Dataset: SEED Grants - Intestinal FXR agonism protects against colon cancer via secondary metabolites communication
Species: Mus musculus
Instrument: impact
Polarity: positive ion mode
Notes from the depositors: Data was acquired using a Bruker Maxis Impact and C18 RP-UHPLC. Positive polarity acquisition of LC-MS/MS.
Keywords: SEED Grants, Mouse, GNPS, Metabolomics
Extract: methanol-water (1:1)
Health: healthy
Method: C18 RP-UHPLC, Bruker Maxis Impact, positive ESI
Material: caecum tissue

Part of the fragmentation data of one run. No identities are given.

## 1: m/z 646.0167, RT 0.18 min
-----
333.8710,453
335.0261,428
344.7129,422
494.8369,438
508.9679,392
509.9017,463
524.9329,473
532.6945,458
644.0084,10000
646.0158,1033
-----

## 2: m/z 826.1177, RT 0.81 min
-----
146.0605,215
188.0703,2905
189.0747,337
205.0970,928
622.0287,10000
623.0329,1426
-----

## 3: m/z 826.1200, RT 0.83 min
-----
146.0592,390
188.0709,3245
189.0729,334
205.0967,810
540.0046,205
622.0290,10000
623.0331,1438
-----

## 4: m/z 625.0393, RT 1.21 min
-----
331.9532,226
393.9700,411
413.9775,251
455.9858,317
475.9948,377
477.9907,528
540.0053,1467
541.0104,311
558.0158,483
622.0287,10000
623.0316,3335
-----

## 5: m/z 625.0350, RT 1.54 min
-----
331.9543,208
393.9707,315
413.9774,284
455.9874,350
475.9940,347
477.9888,611
540.0070,1467
541.0068,428
558.0159,500
622.0286,10000
623.0313,3352
-----

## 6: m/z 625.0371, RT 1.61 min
-----
393.9690,311
413.9774,280
415.9726,275
455.9867,292
475.9941,356
477.9888,546
540.0059,1624
541.0095,395
558.0178,532
622.0288,10000
623.0314,3616
-----

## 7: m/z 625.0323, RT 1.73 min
-----
393.9702,351
413.9770,249
415.9713,224
455.9871,348
475.9935,408
477.9897,546
540.0063,1497
541.0091,362
558.0165,556
622.0289,10000
623.0312,3557
-----

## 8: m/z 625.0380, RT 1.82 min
-----
331.9523,224
393.9696,426
413.9765,255
415.9740,250
455.9889,373
475.9941,298
477.9888,628
540.0057,1478
541.0075,360
558.0172,514
622.0284,10000
623.0316,3274
-----

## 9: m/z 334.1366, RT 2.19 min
-----
105.0344,3240
113.0792,473
130.0632,1110
131.0046,478
143.0710,786
144.0825,1908
146.0605,6162
147.0711,1036
149.0608,4773
149.0900,569
150.0667,541
157.0779,638
159.1159,1333
160.0748,609
165.9750,609
170.0686,1110
182.0437,484
188.0715,10000
197.1294,512
198.0374,524
200.0658,592
202.1020,478
225.1070,1168
234.1271,524
250.0043,541
253.0773,569
265.0766,564
275.9880,501
312.3196,450
319.1171,564
-----

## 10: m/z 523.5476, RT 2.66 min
-----
120.0828,704
122.0211,626
128.0688,764
136.0610,10000
137.0639,608
138.0537,889
164.0582,7593
165.0603,2081
173.1292,745
186.0853,614
210.1085,590
210.1418,596
213.0359,692
238.1197,686
242.1405,584
270.1574,847
278.9521,662
290.1494,668
299.1270,769
304.6691,805
308.1383,626
316.1024,764
320.1464,686
340.1084,674
345.1534,715
348.0663,1801
349.0666,686
354.0967,710
405.0786,656
413.7891,686
420.1560,590
427.6987,686
482.2027,942
486.2449,1509
486.7384,704
489.0440,632
-----

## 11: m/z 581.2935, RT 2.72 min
-----
102.0900,547
116.0758,328
118.0685,497
142.0527,297
156.0995,359
157.0501,334
161.0751,334
177.0330,300
178.0291,314
187.1010,286
200.1481,331
203.0829,309
221.0390,283
231.1183,379
240.1379,486
253.0877,283
260.1336,292
277.1245,387
293.0986,404
302.1965,859
306.1274,303
318.1762,297
319.1920,353
332.0779,286
344.0537,306
393.1212,390
441.3299,573
480.7374,286
501.3344,10000
502.3395,2920
503.3417,1179
506.6633,328
521.1868,306
543.7103,328
546.3043,295
581.2911,2712
-----

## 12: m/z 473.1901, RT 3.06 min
-----
87.0551,257
126.0581,239
136.0765,246
137.0599,381
189.0545,531
203.1166,203
204.0371,238
207.0638,950
215.0317,279
217.0513,344
221.0451,615
222.0518,259
235.0727,236
250.1296,282
252.0989,307
263.0738,613
264.0826,225
274.1227,254
283.0729,220
291.0657,936
295.0941,331
307.0657,480
308.0679,3167
309.0709,745
311.0910,605
323.0904,10000
324.0935,1594
339.0904,704
340.0882,223
341.0968,646
347.1397,200
349.0712,318
356.2477,223
367.0795,512
385.0876,249
449.1894,277
-----

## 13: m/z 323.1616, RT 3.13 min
-----
102.0538,408
110.0738,608
116.0703,450
118.0680,370
119.0554,616
120.0783,487
123.0853,370
125.0811,708
126.0589,591
136.0517,412
136.0748,8813
137.0802,433
139.0527,370
142.0332,358
161.0754,370
161.1096,379
164.0719,10000
165.0737,1320
166.0797,437
167.1297,391
172.9517,358
177.8117,387
180.9989,437
182.0806,687
185.0813,379
186.1056,416
187.0230,370
191.1299,691
206.1017,433
222.0897,441
241.0997,375
242.0883,370
257.1134,479
258.9024,479
260.1396,379
306.1321,754
-----

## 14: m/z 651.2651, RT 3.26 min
-----
121.0804,728
130.0878,690
155.1187,734
161.0953,844
171.1113,960
190.0724,850
194.1039,721
201.1230,1192
247.1256,1011
252.0935,837
261.1171,1011
279.1412,728
285.1548,690
296.0577,779
300.1349,953
301.1368,683
303.1351,5713
304.1415,1089
310.1144,663
312.1170,895
314.1885,825
321.0782,690
321.1459,10000
322.1518,2964
331.1288,721
390.1154,663
418.1451,1172
419.1873,1115
488.5253,703
527.0591,703
591.2686,864
598.3216,760
602.0405,683
622.0142,818
648.2840,734
649.3733,889
-----

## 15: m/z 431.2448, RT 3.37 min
-----
81.0476,457
98.0263,622
102.0970,454
110.0713,2155
115.0428,1208
124.1194,438
132.1039,532
136.1159,426
149.0703,606
159.0654,4158
170.0614,653
178.0721,504
181.0598,927
183.1440,516
209.0914,626
210.1003,485
214.1344,512
216.1224,10000
217.1313,2355
218.1329,822
223.1526,426
233.0668,536
234.1647,544
242.1400,567
245.1296,1313
246.1327,915
251.1581,457
257.1245,442
271.0565,461
277.0632,434
331.1612,532
334.0491,500
335.0500,528
355.2186,446
356.1617,430
413.0877,618
-----

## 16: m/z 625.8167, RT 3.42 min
-----
187.1438,431
331.9509,270
393.9709,235
455.9857,201
477.9937,287
478.9931,256
540.0046,765
541.0102,1066
542.0036,325
559.0180,343
622.0275,2839
623.0323,10000
624.0326,2539
-----

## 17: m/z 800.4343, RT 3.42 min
-----
129.1044,922
166.0594,589
173.0574,662
183.1534,682
184.1028,959
185.1649,1636
212.1031,3372
213.1020,693
213.1586,1835
214.1608,729
219.9695,667
229.1314,761
245.1232,657
246.0893,641
298.1237,1136
325.1905,1949
343.1190,729
343.1479,1949
343.1989,688
360.1397,615
378.1466,704
395.1368,975
395.2773,630
407.1529,630
428.0464,630
430.1789,677
456.2436,605
458.1711,2939
475.1979,10000
476.1961,1136
477.1985,1031
572.2571,615
588.2781,2085
589.2819,735
644.0159,729
800.4254,1381
-----

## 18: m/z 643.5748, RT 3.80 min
-----
110.0705,1603
135.1053,601
138.0615,612
147.1168,1318
158.0571,723
169.1352,622
173.1447,617
186.1248,707
193.1000,1044
201.1290,643
202.0713,633
214.1199,791
215.1401,981
216.1017,617
216.1298,601
233.1660,701
240.0128,681
246.1255,681
275.0839,685
277.1152,627
286.2046,607
303.1701,617
322.0337,696
333.0625,10000
334.0649,1113
335.0557,955
360.1138,707
372.1635,622
440.2104,665
489.2367,612
502.2037,622
515.2263,654
538.2548,612
551.7689,986
557.3378,622
635.2980,749
-----

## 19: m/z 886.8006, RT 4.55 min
-----
86.0966,1115
120.0820,1299
129.1007,1968
136.0744,1196
183.1124,694
201.1249,7397
229.1167,2896
230.1206,1140
233.1640,1749
235.1172,1405
302.1477,712
314.1916,616
316.1458,729
344.1417,10000
345.1482,1755
348.1870,729
372.1456,680
376.1842,1232
389.1615,1412
390.1656,662
411.2329,761
422.2220,757
429.2337,1716
457.2280,2148
458.2335,715
489.2750,1066
531.2711,620
576.3031,974
604.2942,1051
650.3085,726
713.3576,797
717.3806,1157
729.3682,4875
730.3763,1044
731.3653,718
842.4427,1200
-----

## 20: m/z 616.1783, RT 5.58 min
-----
132.0619,99
351.1075,97
362.1160,99
395.9593,114
398.8252,92
425.0509,127
498.1483,273
523.2968,112
526.1731,104
528.2534,95
555.1597,215
556.1705,128
557.1631,4519
557.2271,267
558.1628,1121
558.2241,117
559.1642,344
559.2994,125
614.1765,799
616.1748,10000
-----

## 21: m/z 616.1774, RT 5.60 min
-----
104.0772,122
117.0917,114
156.0404,114
157.1109,142
175.0351,149
180.1090,106
257.1562,118
296.9593,149
301.6804,134
313.9232,112
354.9287,117
369.1944,153
381.0214,115
385.2600,115
387.9754,142
397.1782,135
445.2067,113
451.1807,110
467.0769,114
477.9787,107
496.1626,143
498.1479,309
499.1620,151
542.3666,143
543.1689,146
544.1490,135
555.1682,156
556.1681,177
557.1620,5229
558.1638,1421
559.1690,373
560.1493,111
597.3307,119
599.2745,114
614.1761,501
616.1779,10000
-----

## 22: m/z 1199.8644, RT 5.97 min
-----
413.2659,2935
414.2693,879
415.2807,10000
416.2847,2258
417.2877,350
433.2920,2415
434.2934,686
807.5731,1459
808.5757,800
-----

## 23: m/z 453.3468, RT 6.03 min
-----
121.1001,237
123.1229,219
124.0482,179
140.0882,180
147.1149,235
161.0732,190
161.1335,196
163.1479,336
171.1124,279
177.1644,171
187.1212,1310
188.1291,454
190.1651,171
192.0672,177
199.1339,167
202.1186,184
204.9744,244
212.1306,252
212.1517,231
214.1417,244
227.1562,392
254.0243,169
254.2848,223
286.0082,223
307.2225,184
311.2597,592
327.8525,198
333.1690,250
339.1685,177
355.2369,1009
356.2412,204
366.1595,186
386.1633,175
387.7381,169
423.3654,177
453.3462,10000
-----

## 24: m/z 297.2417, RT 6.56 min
-----
77.0402,1938
81.0681,1508
93.0711,1796
95.0816,1903
109.1041,2515
117.0714,1975
137.0599,1616
141.0681,1993
147.1093,1562
149.1305,2981
153.9920,1490
158.1892,10000
159.0358,2047
159.1934,2927
162.9447,2173
164.9550,1454
176.1543,1993
184.0713,3430
184.8645,1454
186.2201,5225
187.2201,5029
189.8807,1633
190.8707,1454
193.0684,1742
194.9346,1975
196.0952,1868
216.1356,2585
221.8935,1687
222.8957,1724
230.8671,1490
246.9104,1975
248.1483,2515
254.2826,2532
256.0025,1957
261.0440,1562
263.0461,1544
-----

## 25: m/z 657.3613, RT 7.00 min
-----
98.9855,3369
109.0305,1282
127.0393,2301
127.0916,646
135.1201,663
155.0092,1517
161.1367,564
165.0638,1107
171.0060,871
173.0222,1989
183.0068,1205
207.0058,10000
207.2011,915
208.0082,679
215.0415,570
225.0146,1561
227.0351,663
243.0292,3418
257.8023,564
263.0257,981
281.0437,2050
299.0593,1255
317.0617,3413
353.2177,619
361.2772,635
364.2684,559
377.9701,559
401.8798,679
462.1087,608
466.0724,674
519.9664,559
552.3561,553
609.1201,608
622.0091,701
654.3900,2942
655.3826,1167
-----

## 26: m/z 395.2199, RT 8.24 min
-----
116.9741,1322
130.9999,1439
134.9959,1410
142.9998,1775
144.9928,1105
145.0160,1465
148.9609,2566
149.0097,1875
153.0190,1656
155.0374,1167
156.9779,1552
157.0160,2377
158.9957,1866
160.9746,1015
161.0099,1351
167.0371,1260
170.9941,3584
171.0297,903
173.0119,2888
174.9898,7744
177.0027,3645
181.0512,914
185.0107,1738
187.0086,880
187.0262,1390
189.0057,10000
191.0008,2002
191.0201,1821
199.0271,1416
203.0209,2435
205.0184,1411
209.0820,976
213.0424,1000
313.1685,1055
327.1587,1122
367.2004,2010
-----

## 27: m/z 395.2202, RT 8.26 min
-----
116.9721,1642
116.9834,1439
130.9993,1830
142.9995,1096
145.0157,1405
148.9618,3833
149.0090,1362
153.0220,1396
156.9780,1987
157.0153,1552
158.9960,2418
161.0106,1166
163.0282,1083
167.0380,2307
170.9948,3396
171.0343,997
173.0103,4351
174.9893,10000
176.9871,2944
177.0016,3560
178.9989,1708
181.0526,1626
184.9843,1304
185.0107,2917
187.0237,1193
189.0057,9897
191.0024,1716
195.0692,2131
199.0014,1681
199.0265,2605
203.0189,2394
213.0455,1309
217.0381,1083
331.1771,1261
347.1833,1006
367.2015,1995
-----

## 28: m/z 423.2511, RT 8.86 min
-----
116.9713,2275
116.9835,2416
118.9712,1681
131.0046,1512
134.9999,2275
144.9999,1814
148.9610,4749
149.0089,2080
155.0104,1394
156.9821,2793
157.0151,2423
158.9745,3123
158.9917,3445
160.9903,2283
161.0113,1898
170.9944,4175
171.0328,3054
172.9895,1638
173.0141,4272
174.9894,10000
177.0049,5601
179.0042,2178
181.0524,3809
185.0139,4272
187.0019,2045
187.0256,2269
189.0060,9077
191.0038,3962
195.0687,1940
199.0304,1400
203.0201,4719
213.0435,1512
243.0875,1520
257.1045,1870
359.2084,3291
395.2281,2275
-----

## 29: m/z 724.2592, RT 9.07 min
-----
101.0713,379
241.1973,224
320.3383,248
627.1727,420
667.2025,634
668.1951,283
669.2005,263
683.2313,10000
684.2399,3560
685.2297,3689
686.2300,1278
701.2326,356
-----

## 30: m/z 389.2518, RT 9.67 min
-----
80.9467,786
102.9596,821
109.9259,594
135.0539,679
284.8109,665
313.2493,580
341.2266,587
351.9801,609
355.9539,594
387.2387,2067
387.2746,2428
389.2507,10000
-----

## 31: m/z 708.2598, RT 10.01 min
-----
177.0968,439
185.0503,357
221.0901,337
249.1749,320
258.0157,455
282.3104,296
301.0752,388
310.3163,326
333.0678,476
334.0825,303
352.7971,404
416.1320,401
433.1207,404
434.1256,384
481.2328,306
544.2448,337
552.3202,353
589.2836,337
608.4009,326
611.1886,353
635.1732,459
651.1991,1617
652.2166,891
653.2021,870
663.4372,303
667.2379,10000
667.7392,1085
668.2429,3689
668.7220,428
669.2306,6758
670.2475,2200
671.2120,1152
685.2507,1094
686.2498,778
687.2369,439
708.2660,806
-----

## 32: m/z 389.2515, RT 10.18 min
-----
91.0538,673
173.0883,531
178.8953,724
257.1728,458
273.0974,441
348.1882,441
387.2396,2295
387.2715,1431
389.2509,10000
-----

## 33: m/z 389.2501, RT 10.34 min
-----
84.0456,1005
294.0574,746
329.1993,789
354.9428,600
369.2137,572
373.2127,600
386.2646,572
387.1912,1284
387.2357,3628
387.2711,3147
389.2490,10000
-----

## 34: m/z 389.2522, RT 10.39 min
-----
131.9781,779
134.0987,536
145.0724,549
177.0247,665
184.8886,787
331.1899,563
387.1956,617
387.2405,1295
387.2684,1254
389.2484,10000
-----

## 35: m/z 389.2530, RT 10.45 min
-----
161.0056,561
184.8892,836
185.9987,582
208.0617,529
387.2356,2673
389.2507,10000
-----

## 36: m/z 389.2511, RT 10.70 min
-----
91.0550,743
92.0644,710
162.0535,1139
180.9686,683
220.1506,616
255.1487,576
288.1664,543
297.3310,576
329.1675,630
331.2039,576
355.9494,609
387.2358,2284
387.2708,2739
389.2498,10000
-----

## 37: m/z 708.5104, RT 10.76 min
-----
176.0650,219
190.8993,219
196.8659,274
198.8665,226
216.9300,231
280.8791,206
290.8382,237
317.0211,222
383.1407,351
424.2484,210
439.2045,1605
481.2162,219
495.2669,8345
496.2675,1567
497.2766,464
551.3283,10000
552.3287,2883
553.3460,608
554.3313,201
607.3911,7358
608.3941,2869
609.3967,690
609.4583,262
610.3957,240
663.4523,5786
663.6014,217
664.4576,2834
665.4606,660
706.1355,337
706.4672,362
-----

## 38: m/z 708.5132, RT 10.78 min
-----
135.0848,390
163.0025,371
196.9835,367
199.0013,423
281.1274,385
314.9863,381
315.0999,399
402.7403,442
423.8575,536
424.2567,390
439.2034,3469
440.2344,625
449.2532,367
495.2650,8857
496.2778,2671
497.2646,456
537.2568,390
551.3312,10000
552.3350,4204
553.3288,494
607.3909,9575
608.3931,3621
609.3942,941
610.4080,404
663.4501,6138
663.5150,687
663.5801,390
664.4548,2346
706.1620,550
706.8425,362
-----

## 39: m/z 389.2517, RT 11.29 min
-----
140.0654,707
162.0112,514
175.0158,598
212.1007,605
218.1943,689
230.0822,471
262.9403,556
326.9037,532
387.1925,743
387.2434,2056
387.2704,1892
389.2527,10000
-----

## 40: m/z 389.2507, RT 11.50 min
-----
80.9448,501
161.0199,650
176.0656,1219
222.1262,526
234.1018,582
278.9019,582
387.2368,2097
387.2675,1714
389.2523,10000
-----
